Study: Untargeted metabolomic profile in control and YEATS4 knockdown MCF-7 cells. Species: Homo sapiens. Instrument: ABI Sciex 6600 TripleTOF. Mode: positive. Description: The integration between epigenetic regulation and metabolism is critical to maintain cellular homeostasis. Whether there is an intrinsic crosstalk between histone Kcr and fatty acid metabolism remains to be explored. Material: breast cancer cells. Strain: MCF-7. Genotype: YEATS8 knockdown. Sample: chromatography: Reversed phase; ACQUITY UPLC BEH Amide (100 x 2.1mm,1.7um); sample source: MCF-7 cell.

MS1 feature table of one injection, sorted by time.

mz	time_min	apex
628.352	8.15	2.6e3
328.710	8.15	1.9e3
1057.830	8.16	2.5e3
1057.945	8.16	2.4e3
474.072	8.16	1.9e3
837.134	8.16	1.7e3
628.104	8.16	1.6e3
1057.698	8.17	3.1e3
587.621	8.17	2.8e3
286.098	8.17	2.7e3
795.477	8.17	2.7e3
988.751	8.17	2.0e3
705.970	8.18	9.0e3
618.102	8.18	8.7e3
617.975	8.18	8.0e3
617.848	8.18	7.1e3
988.555	8.18	5.3e3
822.063	8.18	4.5e3
822.264	8.18	4.3e3
685.555	8.18	4.2e3
587.332	8.18	4.0e3
821.863	8.18	3.7e3
684.887	8.18	3.6e3
587.475	8.18	3.6e3
823.294	8.18	3.5e3
822.462	8.18	3.1e3
587.761	8.18	2.8e3
705.823	8.18	2.6e3
330.086	8.18	2.4e3
587.190	8.18	2.2e3
744.767	8.18	2.1e3
617.722	8.18	1.9e3
706.252	8.19	1.0e4
706.109	8.19	8.6e3
685.221	8.19	7.7e3
706.400	8.19	7.5e3
988.156	8.19	6.8e3
823.463	8.19	6.4e3
997.942	8.19	6.1e3
988.355	8.19	5.2e3
706.543	8.19	4.4e3
987.951	8.19	4.3e3
618.226	8.19	4.0e3
831.455	8.19	3.7e3
998.551	8.19	3.4e3
1027.327	8.19	2.8e3
706.686	8.19	2.2e3
1027.577	8.19	2.2e3
245.067	8.19	2.0e3
1001.145	8.19	1.7e3
742.416	8.19	1.5e3
1027.826	8.19	1.5e3
994.149	8.20	1.2e4
831.788	8.20	1.1e4
993.147	8.20	8.7e3
621.094	8.20	7.5e3
883.522	8.20	7.4e3
621.846	8.20	6.8e3
998.150	8.20	6.2e3
998.346	8.20	5.6e3
997.741	8.20	4.4e3
882.920	8.20	3.3e3
834.454	8.20	3.2e3
1109.394	8.20	3.0e3
858.456	8.20	2.7e3
1104.399	8.20	2.5e3
1013.145	8.20	2.4e3
721.391	8.20	2.3e3
834.281	8.20	2.2e3
844.451	8.20	2.0e3
841.123	8.20	1.8e3
813.788	8.20	1.8e3
829.294	8.20	1.7e3
196.958	8.20	1.5e3
883.120	8.21	9.6e3
883.319	8.21	9.2e3
736.267	8.21	7.2e3
1054.387	8.21	7.1e3
828.959	8.21	6.8e3
736.097	8.21	6.0e3
887.720	8.21	5.7e3
1103.906	8.21	5.2e3
1103.650	8.21	5.1e3
887.517	8.21	4.3e3
883.723	8.21	4.1e3
883.921	8.21	3.4e3
739.931	8.21	3.3e3
715.529	8.21	3.1e3
1013.353	8.21	3.0e3
888.124	8.21	3.0e3
631.231	8.21	2.9e3
1109.645	8.21	2.8e3
887.316	8.21	2.6e3
621.974	8.21	2.5e3
739.761	8.21	2.4e3
1008.403	8.21	2.3e3
830.787	8.21	2.2e3
740.266	8.21	2.2e3
735.937	8.21	2.1e3
715.674	8.21	1.8e3
857.458	8.21	1.8e3
721.250	8.21	1.7e3
835.458	8.21	1.5e3
831.623	8.22	7.2e3
189.141	8.22	4.6e3
736.103	8.22	4.2e3
1103.898	8.22	4.2e3
715.392	8.22	3.4e3
1032.407	8.22	3.4e3
712.252	8.22	2.1e3
71.953	8.22	2.0e3
736.935	8.22	1.6e3
663.706	8.22	1.5e3
358.198	8.23	7.8e3
614.187	8.23	4.4e3
736.599	8.23	3.7e3
332.573	8.23	1.8e3
176.128	8.25	8.8e3
284.043	8.25	2.8e3
403.216	8.25	1.9e3
129.106	8.25	1.9e3
712.538	8.25	1.6e3
70.067	8.26	3.9e3
1001.341	8.28	1.8e3
250.102	8.29	3.3e3
1170.465	8.31	7.4e3
1175.421	8.31	5.4e3
131.093	8.31	2.7e3
570.827	8.31	2.0e3
570.578	8.31	1.8e3
1095.540	8.31	1.7e3
1177.418	8.31	1.6e3
158.097	8.32	3.9e3
279.697	8.32	1.7e3
1115.544	8.32	1.5e3
364.216	8.35	3.3e3
886.374	8.35	1.9e3
128.074	8.37	2.7e3
426.063	8.39	2.1e3
152.075	8.39	1.5e3
116.074	8.40	6.1e3
521.340	8.40	3.9e3
400.163	8.41	5.8e3
347.896	8.41	2.5e3
401.158	8.41	1.7e3
487.233	8.41	1.7e3
671.027	8.43	3.0e3
385.729	8.45	1.8e3
373.258	8.48	3.0e3
403.216	8.48	2.0e3
260.206	8.50	1.0e4
298.108	8.50	1.9e3
273.664	8.50	1.8e3
161.134	8.51	1.5e4
144.106	8.51	1.5e4
72.082	8.51	4.2e3
779.735	8.52	4.7e3
857.709	8.52	3.3e3
781.731	8.52	2.2e3
779.553	8.54	6.6e3
857.405	8.54	4.8e3
1071.507	8.54	4.1e3
952.451	8.54	3.5e3
1071.634	8.54	3.4e3
859.804	8.54	3.0e3
781.550	8.54	3.0e3
952.898	8.54	2.9e3
955.002	8.54	2.9e3
1074.252	8.54	2.6e3
954.893	8.54	2.6e3
660.006	8.54	2.2e3
1074.382	8.54	2.1e3
716.757	8.54	2.0e3
661.467	8.54	2.0e3
955.336	8.54	2.0e3
1071.256	8.54	2.0e3
953.009	8.54	1.9e3
1072.008	8.54	1.6e3
1074.632	8.54	1.6e3
714.671	8.55	8.4e3
952.563	8.55	5.0e3
952.676	8.55	4.9e3
857.509	8.55	4.7e3
857.609	8.55	4.1e3
715.007	8.55	3.9e3
1071.379	8.55	2.8e3
1074.129	8.55	2.6e3
859.907	8.55	2.2e3
954.786	8.55	1.7e3
124.091	8.56	9.2e3
179.134	8.56	5.3e3
485.327	8.60	8.1e3
234.653	8.60	1.6e3
343.247	8.65	2.7e3
298.198	8.65	1.1e4
401.157	8.65	1.5e3
185.636	8.68	1.6e3
95.063	8.77	2.6e3
409.227	8.79	1.7e3
171.101	8.87	1.6e3
